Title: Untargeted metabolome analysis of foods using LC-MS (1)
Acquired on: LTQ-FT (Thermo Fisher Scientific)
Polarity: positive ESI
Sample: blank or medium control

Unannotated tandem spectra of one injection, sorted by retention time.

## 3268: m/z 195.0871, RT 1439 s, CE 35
vs [50-100%]	138.0158
m [4-15%]	153.9505	132.9595
w [0-4%]	88.9117	150.9532	177.0620	139.0542	166.9513	180.2324	110.1107

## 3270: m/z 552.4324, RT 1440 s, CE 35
vs [50-100%]	512.2662	461.2212	534.8147
s [15-50%]	526.9516	156.8074	521.0150

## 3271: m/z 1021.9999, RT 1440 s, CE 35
vs [50-100%]	890.2570
s [15-50%]	778.1511	891.0710
m [4-15%]	891.7260	678.0915

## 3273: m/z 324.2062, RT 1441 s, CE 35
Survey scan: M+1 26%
vs [50-100%]	268.1511
w [0-4%]	212.0493

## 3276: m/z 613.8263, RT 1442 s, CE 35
vs [50-100%]	598.9217
s [15-50%]	572.0919	485.0596	595.4957	583.9656	578.0630	222.2362
m [4-15%]	318.1760

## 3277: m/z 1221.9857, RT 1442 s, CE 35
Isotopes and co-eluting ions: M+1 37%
vs [50-100%]	1090.0934
s [15-50%]	990.1399	890.1458	978.0054
m [4-15%]	1091.0505	877.8562	777.7607	958.5442	766.0981	979.6857

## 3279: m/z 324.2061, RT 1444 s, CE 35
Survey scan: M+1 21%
vs [50-100%]	268.1463
w [0-4%]	212.1637

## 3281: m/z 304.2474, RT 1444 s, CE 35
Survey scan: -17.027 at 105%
vs [50-100%]	286.8674	262.9000
s [15-50%]	263.8406	286.0036	258.9188	272.7986
m [4-15%]	269.0987	258.1279	219.0510	182.8854

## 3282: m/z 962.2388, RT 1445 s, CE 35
vs [50-100%]	896.7938

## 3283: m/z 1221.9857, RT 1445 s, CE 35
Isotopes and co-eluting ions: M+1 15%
vs [50-100%]	1090.1099	1091.1971	990.2157
s [15-50%]	878.2402	889.9730	978.3885	646.0185
m [4-15%]	879.2740	1069.9631	991.0952

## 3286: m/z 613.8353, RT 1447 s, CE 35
vs [50-100%]	576.9913	588.8218	592.7533	518.0344
s [15-50%]	546.6736	606.1449	356.3937	524.9971	555.6863

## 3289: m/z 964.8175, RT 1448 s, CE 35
vs [50-100%]	935.0024	456.4544

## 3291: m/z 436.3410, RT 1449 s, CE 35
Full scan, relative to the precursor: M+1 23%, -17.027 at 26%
vs [50-100%]	391.0114
m [4-15%]	418.8690	394.9388
w [0-4%]	362.2324	284.0725	278.7903	417.8304	399.9804

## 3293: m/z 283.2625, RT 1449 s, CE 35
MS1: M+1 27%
vs [50-100%]	265.2403	247.2148
s [15-50%]	149.1146	135.0256
m [4-15%]	165.1720	241.9613	133.0511	268.0190	213.1193	121.0969

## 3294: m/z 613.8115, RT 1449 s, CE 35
vs [50-100%]	596.9069	596.2327
s [15-50%]	467.9433	512.1418

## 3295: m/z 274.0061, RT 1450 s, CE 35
vs [50-100%]	255.9480	232.8205	185.1773	232.0602
s [15-50%]	228.0504	229.1813	164.8316	130.0926	216.0799	257.0729

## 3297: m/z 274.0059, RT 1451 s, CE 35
vs [50-100%]	256.0407	232.9247
s [15-50%]	203.0721	229.1628	215.2450
m [4-15%]	214.1852	217.0429	250.8785	259.2930

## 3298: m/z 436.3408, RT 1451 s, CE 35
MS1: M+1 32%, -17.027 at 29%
vs [50-100%]	391.2354
m [4-15%]	278.7672	389.4427
w [0-4%]	417.8731	349.2905

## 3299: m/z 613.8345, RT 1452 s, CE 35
vs [50-100%]	380.7280	584.9681
s [15-50%]	509.0551	559.2991	577.9120	560.1912
m [4-15%]	317.0474

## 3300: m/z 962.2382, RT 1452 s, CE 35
vs [50-100%]	947.6401	869.8820
s [15-50%]	930.4929

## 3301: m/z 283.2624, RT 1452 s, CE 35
vs [50-100%]	265.3063
m [4-15%]	247.1591	168.9917	241.2246	241.9908	137.1345	155.0867	151.0666	95.1093
w [0-4%]	120.9558

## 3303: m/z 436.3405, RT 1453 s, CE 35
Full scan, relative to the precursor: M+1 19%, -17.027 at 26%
vs [50-100%]	391.0822
m [4-15%]	400.0526	419.1577
w [0-4%]	394.7679	260.8033	395.9370	392.9755

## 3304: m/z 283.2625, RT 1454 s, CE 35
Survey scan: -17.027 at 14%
vs [50-100%]	265.1649
s [15-50%]	247.2631
m [4-15%]	242.0456	94.8776	97.0148	212.9503	171.0927	134.9278	149.1655	225.1257

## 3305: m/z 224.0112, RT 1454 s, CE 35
vs [50-100%]	207.1299	182.7901
s [15-50%]	200.9907	208.1828	209.9609
m [4-15%]	74.0539	196.2534

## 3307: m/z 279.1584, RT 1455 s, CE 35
vs [50-100%]	204.8996
s [15-50%]	148.9784
m [4-15%]	166.9131	260.9594	234.2666	233.1191
w [0-4%]	258.1959	237.8990	252.0202	201.1816

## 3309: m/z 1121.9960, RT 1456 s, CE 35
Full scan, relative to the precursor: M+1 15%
vs [50-100%]	990.1377	890.0836
s [15-50%]	878.1024	990.9431	891.1376	778.1313	790.0207
m [4-15%]	666.0972	879.1921	858.0948

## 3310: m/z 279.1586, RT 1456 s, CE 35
vs [50-100%]	204.8425
m [4-15%]	149.0705	166.8519	237.8815
w [0-4%]	261.2267	217.0690	173.1621	221.1558	147.0431	243.2946

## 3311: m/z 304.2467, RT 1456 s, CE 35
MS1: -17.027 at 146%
vs [50-100%]	262.8869
s [15-50%]	274.2019	287.2942	280.8586

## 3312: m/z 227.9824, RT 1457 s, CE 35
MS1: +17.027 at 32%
vs [50-100%]	186.8660
w [0-4%]	144.8870	88.1147	208.9962	191.1639	209.7841	200.2419

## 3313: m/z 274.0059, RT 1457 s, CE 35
vs [50-100%]	159.7442	255.9743
s [15-50%]	227.9608

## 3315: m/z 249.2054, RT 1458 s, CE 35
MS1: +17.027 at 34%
vs [50-100%]	172.8907
m [4-15%]	230.9612	116.9529	221.1361
w [0-4%]	203.1734	175.0334	235.2659	161.0751	205.0920	207.8293

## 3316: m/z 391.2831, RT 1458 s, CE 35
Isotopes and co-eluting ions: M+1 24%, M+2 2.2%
vs [50-100%]	148.9226	280.1048	149.9746
s [15-50%]	373.6615	166.7919	260.2583
m [4-15%]	195.0329	168.1714	262.2262	333.3058

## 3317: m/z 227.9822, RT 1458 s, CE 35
vs [50-100%]	186.8882
w [0-4%]	157.1424	210.2086	200.0359	182.1630	174.1624

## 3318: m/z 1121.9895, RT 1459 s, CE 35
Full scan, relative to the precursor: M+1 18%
vs [50-100%]	990.0027	1121.9875	890.1301
s [15-50%]	878.1157	879.1465	533.8113
m [4-15%]	891.1019	778.0924	559.1802	779.2878

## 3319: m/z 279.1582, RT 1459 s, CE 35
vs [50-100%]	204.9076
s [15-50%]	149.0332
m [4-15%]	166.9330	251.0962	267.3349
w [0-4%]	100.9455	137.0573	189.0172	261.0345	174.8241

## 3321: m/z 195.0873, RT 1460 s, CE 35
vs [50-100%]	138.0528
m [4-15%]	132.9937	154.0125
w [0-4%]	88.9980	177.0064	151.1159	109.9906	149.1281	139.0341	180.0081

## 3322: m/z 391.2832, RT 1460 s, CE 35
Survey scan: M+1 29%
vs [50-100%]	149.0602	280.0054
s [15-50%]	166.8517	278.9415
m [4-15%]	360.9795	374.8881	168.0957	312.0867	220.9352	320.3897

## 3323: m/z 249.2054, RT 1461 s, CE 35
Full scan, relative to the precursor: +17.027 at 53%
vs [50-100%]	173.0456
s [15-50%]	231.1194
m [4-15%]	116.9503	174.8773	193.1833	203.0222
w [0-4%]	205.0539	100.8969	161.1182	136.9463

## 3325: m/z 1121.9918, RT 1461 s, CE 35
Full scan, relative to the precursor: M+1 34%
vs [50-100%]	990.0571
s [15-50%]	890.0765	878.1090	991.0978	778.0186
m [4-15%]	879.0834	891.0989	858.2397	765.8373	870.0325

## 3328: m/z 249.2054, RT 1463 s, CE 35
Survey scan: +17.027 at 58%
vs [50-100%]	173.0160
s [15-50%]	114.9458	116.9094	230.8734
m [4-15%]	174.9847
w [0-4%]	190.8155	143.1028	203.1344	204.9122	101.1230

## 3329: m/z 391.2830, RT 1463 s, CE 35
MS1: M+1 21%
vs [50-100%]	280.1104	260.2006	148.9645
s [15-50%]	167.1778	260.9982	149.8641	360.8453	168.0275	347.8052	278.9596

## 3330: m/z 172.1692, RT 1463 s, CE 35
vs [50-100%]	130.7911
s [15-50%]	154.0480
m [4-15%]	95.9366	79.9904

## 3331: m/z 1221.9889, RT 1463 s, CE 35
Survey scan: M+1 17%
vs [50-100%]	990.1372	1090.1534
s [15-50%]	978.0184	878.2568	990.8820	1091.1206
m [4-15%]	979.3478	889.9044	778.3944	875.1823

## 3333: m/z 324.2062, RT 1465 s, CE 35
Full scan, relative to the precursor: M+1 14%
vs [50-100%]	268.1566
w [0-4%]	212.0465

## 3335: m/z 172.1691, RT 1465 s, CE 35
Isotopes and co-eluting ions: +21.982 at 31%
vs [50-100%]	130.9313
m [4-15%]	154.0644
w [0-4%]	155.0297	112.8824	89.0437	71.8789	148.8117	114.0281	115.8365	120.9122

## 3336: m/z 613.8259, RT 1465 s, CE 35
vs [50-100%]	389.1333

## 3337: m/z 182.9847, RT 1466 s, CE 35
vs [50-100%]	141.8272
w [0-4%]	104.9849

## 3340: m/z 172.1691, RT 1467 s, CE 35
vs [50-100%]	154.1806
s [15-50%]	113.1017	126.1092
m [4-15%]	97.9502	132.1292

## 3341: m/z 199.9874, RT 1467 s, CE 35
vs [50-100%]	158.8651
w [0-4%]	182.1229	107.9790

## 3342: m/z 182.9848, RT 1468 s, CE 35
vs [50-100%]	141.8858

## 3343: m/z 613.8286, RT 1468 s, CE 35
vs [50-100%]	581.2917	330.7009	572.6419

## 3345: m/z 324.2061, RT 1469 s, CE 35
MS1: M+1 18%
vs [50-100%]	268.1725
w [0-4%]	211.9991

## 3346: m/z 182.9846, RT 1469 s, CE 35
vs [50-100%]	141.9413

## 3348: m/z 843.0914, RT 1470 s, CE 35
vs [50-100%]	750.6335
s [15-50%]	528.0579

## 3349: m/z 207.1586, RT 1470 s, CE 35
vs [50-100%]	151.0857
s [15-50%]	145.0185	132.9057	88.9687
m [4-15%]	188.9139	186.2133	165.9917	161.1977
w [0-4%]	167.1396	179.2018

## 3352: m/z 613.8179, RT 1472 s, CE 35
vs [50-100%]	569.7894	606.6970	590.3187	592.5832	281.3147	596.3699
s [15-50%]	601.2973

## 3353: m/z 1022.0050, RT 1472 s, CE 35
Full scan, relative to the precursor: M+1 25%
vs [50-100%]	890.1740
s [15-50%]	778.1895	891.1082	678.0939
m [4-15%]	870.2462	554.0789	790.2665	666.8293	443.2812	1002.8496

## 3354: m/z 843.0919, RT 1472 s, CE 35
vs [50-100%]	818.9202

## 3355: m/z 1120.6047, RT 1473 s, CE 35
vs [50-100%]	899.0519	878.0903

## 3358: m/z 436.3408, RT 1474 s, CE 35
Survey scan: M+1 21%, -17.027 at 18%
vs [50-100%]	391.2419
m [4-15%]	279.1486	261.0422
w [0-4%]	148.9895	260.2026	331.1491	418.0706	394.8351	363.9597

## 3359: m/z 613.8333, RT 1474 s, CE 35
vs [50-100%]	258.9490	523.4706
s [15-50%]	576.0654	572.7635

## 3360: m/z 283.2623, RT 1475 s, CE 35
vs [50-100%]	265.2114
s [15-50%]	247.2090
m [4-15%]	237.1547	198.7754	241.0756	241.8828	266.2270	94.9182	277.9298	136.9628

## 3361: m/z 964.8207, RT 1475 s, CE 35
vs [50-100%]	875.7734	890.4044

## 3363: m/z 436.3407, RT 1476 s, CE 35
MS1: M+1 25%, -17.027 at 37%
vs [50-100%]	391.1346
m [4-15%]	278.9266	419.2575	266.9792	265.1227
w [0-4%]	396.2614	398.9968	418.0944

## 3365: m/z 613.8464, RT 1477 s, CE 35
vs [50-100%]	267.2305	567.6921	598.0406
s [15-50%]	447.3017

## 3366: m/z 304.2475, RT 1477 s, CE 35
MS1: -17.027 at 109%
vs [50-100%]	286.7476	262.8926
s [15-50%]	258.9703
m [4-15%]	165.0933	263.8542	198.8643	276.8267

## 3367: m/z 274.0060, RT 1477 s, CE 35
vs [50-100%]	232.9090	256.2319
s [15-50%]	256.8810
m [4-15%]	218.1171	250.9352	228.1655	246.2511

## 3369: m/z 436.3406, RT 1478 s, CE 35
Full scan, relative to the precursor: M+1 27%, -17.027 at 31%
vs [50-100%]	391.1202
m [4-15%]	297.3646	327.9512	341.2793

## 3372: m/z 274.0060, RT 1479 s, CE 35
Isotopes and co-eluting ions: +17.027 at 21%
vs [50-100%]	256.3156	232.8053
s [15-50%]	231.0804	228.1359
m [4-15%]	230.0409	216.0325	190.8890

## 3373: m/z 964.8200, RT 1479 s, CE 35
vs [50-100%]	944.2188	755.0973

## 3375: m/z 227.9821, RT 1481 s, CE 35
vs [50-100%]	186.9126
m [4-15%]	209.2282	210.2638
w [0-4%]	170.1580	204.9139	155.1546	96.0144	183.1390	197.9731

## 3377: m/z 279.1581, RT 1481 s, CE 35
vs [50-100%]	204.9571
s [15-50%]	167.0186
m [4-15%]	149.0236	261.1395	237.9828	223.0618
w [0-4%]	203.8758	179.1169	251.1148	232.9749

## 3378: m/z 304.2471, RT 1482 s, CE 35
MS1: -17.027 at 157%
vs [50-100%]	287.0331	262.8103	286.1501
s [15-50%]	263.8462	258.7466
m [4-15%]	280.9020	282.9575
w [0-4%]	219.2118	163.9789	276.2059

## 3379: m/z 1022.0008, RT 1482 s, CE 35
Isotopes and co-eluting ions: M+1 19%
vs [50-100%]	890.1133
s [15-50%]	891.0774	779.0676	778.3358
m [4-15%]	790.2400	566.2113	667.2622	679.1541	908.0305
w [0-4%]	546.9700

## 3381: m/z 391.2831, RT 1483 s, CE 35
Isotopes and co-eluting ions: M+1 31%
vs [50-100%]	148.9270	280.0808	149.9090	278.9220
s [15-50%]	166.9212	374.1065	349.2300	167.9640	261.8565	351.9267

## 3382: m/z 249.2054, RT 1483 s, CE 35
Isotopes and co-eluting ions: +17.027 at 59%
vs [50-100%]	172.8349
s [15-50%]	114.9246	203.1971	231.2047
m [4-15%]	116.9744	193.1236	175.2175	221.0100	205.0602
w [0-4%]	118.8688

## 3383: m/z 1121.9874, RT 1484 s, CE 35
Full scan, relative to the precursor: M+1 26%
vs [50-100%]	990.0984
s [15-50%]	1121.9751	878.1478	890.1464	991.2075	879.0020
m [4-15%]	891.2719	778.1555	642.2892	1099.2865

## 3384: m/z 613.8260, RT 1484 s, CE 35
vs [50-100%]	544.8760	551.0354

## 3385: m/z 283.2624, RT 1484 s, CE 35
vs [50-100%]	265.2452
s [15-50%]	247.2816	241.2368
m [4-15%]	225.1137	242.1757	177.0235	165.1489	227.2666	223.0490	135.1341

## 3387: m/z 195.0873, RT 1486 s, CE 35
vs [50-100%]	137.9838
w [0-4%]	163.0273	109.8972	133.1186	151.1593	177.1503	167.0585	190.9673

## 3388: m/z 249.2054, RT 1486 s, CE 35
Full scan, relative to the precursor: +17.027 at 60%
vs [50-100%]	173.0516
s [15-50%]	114.8499
m [4-15%]	231.1211	174.9438	207.8039	116.8611	193.0437	132.9041	100.9483	203.0834

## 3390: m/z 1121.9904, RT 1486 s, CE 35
vs [50-100%]	990.0051	890.0552
s [15-50%]	991.0308	878.0759	790.0359	778.0261
m [4-15%]	878.9875	665.8870	969.9885	1103.3398

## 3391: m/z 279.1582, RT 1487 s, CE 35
vs [50-100%]	149.0082	167.0410	238.0050	261.1011
s [15-50%]	232.8555	221.1234	262.8729	243.2632
m [4-15%]	239.0493	168.9965

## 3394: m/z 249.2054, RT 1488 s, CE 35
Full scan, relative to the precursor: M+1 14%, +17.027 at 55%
vs [50-100%]	173.0178
s [15-50%]	230.9722	175.0069	203.0200
m [4-15%]	116.9592
w [0-4%]	188.1635	191.0445	187.1593	221.2258	208.1261

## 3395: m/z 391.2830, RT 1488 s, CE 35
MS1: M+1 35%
vs [50-100%]	149.0812	150.0149
s [15-50%]	260.8233	278.9207	279.8213	351.0400	372.9523	166.9179	259.1217	260.0781

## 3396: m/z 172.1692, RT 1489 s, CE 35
vs [50-100%]	130.8988
s [15-50%]	153.9958
m [4-15%]	155.1462	125.9408	148.8968	129.9344	98.0110	112.9148
w [0-4%]	72.8892	135.9756

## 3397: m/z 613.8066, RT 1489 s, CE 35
vs [50-100%]	453.9636
s [15-50%]	297.8133	356.1929

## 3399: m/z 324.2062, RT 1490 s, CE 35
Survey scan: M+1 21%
vs [50-100%]	268.1201
w [0-4%]	212.0847

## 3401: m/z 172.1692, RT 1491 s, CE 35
vs [50-100%]	130.8444
s [15-50%]	153.9697
m [4-15%]	113.0421
w [0-4%]	155.0478	157.1818	150.9792	137.1205	112.1083	110.8514

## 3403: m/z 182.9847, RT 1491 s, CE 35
vs [50-100%]	141.8308
w [0-4%]	159.7055	165.0136

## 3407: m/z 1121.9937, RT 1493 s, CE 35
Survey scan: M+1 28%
vs [50-100%]	990.0908
s [15-50%]	778.1686	890.1896
m [4-15%]	991.2295	879.0331	878.1227	970.1871	765.9886
w [0-4%]	1098.9160	790.1502

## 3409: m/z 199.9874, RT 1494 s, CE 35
vs [50-100%]	158.8489
w [0-4%]	182.0253	83.0708

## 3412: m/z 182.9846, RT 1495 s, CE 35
vs [50-100%]	141.8339
w [0-4%]	159.7511	165.0321

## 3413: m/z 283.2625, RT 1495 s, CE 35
vs [50-100%]	265.2408
s [15-50%]	247.2070	237.1273
m [4-15%]	121.0315	95.1018	267.0319	133.1126	211.1098	241.2239	153.0994

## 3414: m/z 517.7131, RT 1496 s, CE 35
vs [50-100%]	498.7626
s [15-50%]	508.7951

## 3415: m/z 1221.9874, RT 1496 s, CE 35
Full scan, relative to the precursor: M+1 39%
vs [50-100%]	1090.0490
s [15-50%]	977.8932	990.1290	1090.9583	890.1582
m [4-15%]	978.8175	778.1050	878.2510	666.1525	991.2329

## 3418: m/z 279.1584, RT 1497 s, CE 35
vs [50-100%]	204.8324
s [15-50%]	149.0744
m [4-15%]	166.9523	261.3032	133.1257
w [0-4%]	243.2267	240.8602	277.2548	163.0604	237.9802

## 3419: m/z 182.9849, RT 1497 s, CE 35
vs [50-100%]	141.8200
w [0-4%]	123.0821	165.1400

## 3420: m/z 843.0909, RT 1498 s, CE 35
vs [50-100%]	796.3334

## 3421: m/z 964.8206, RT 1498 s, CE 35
vs [50-100%]	273.8642
s [15-50%]	868.3908
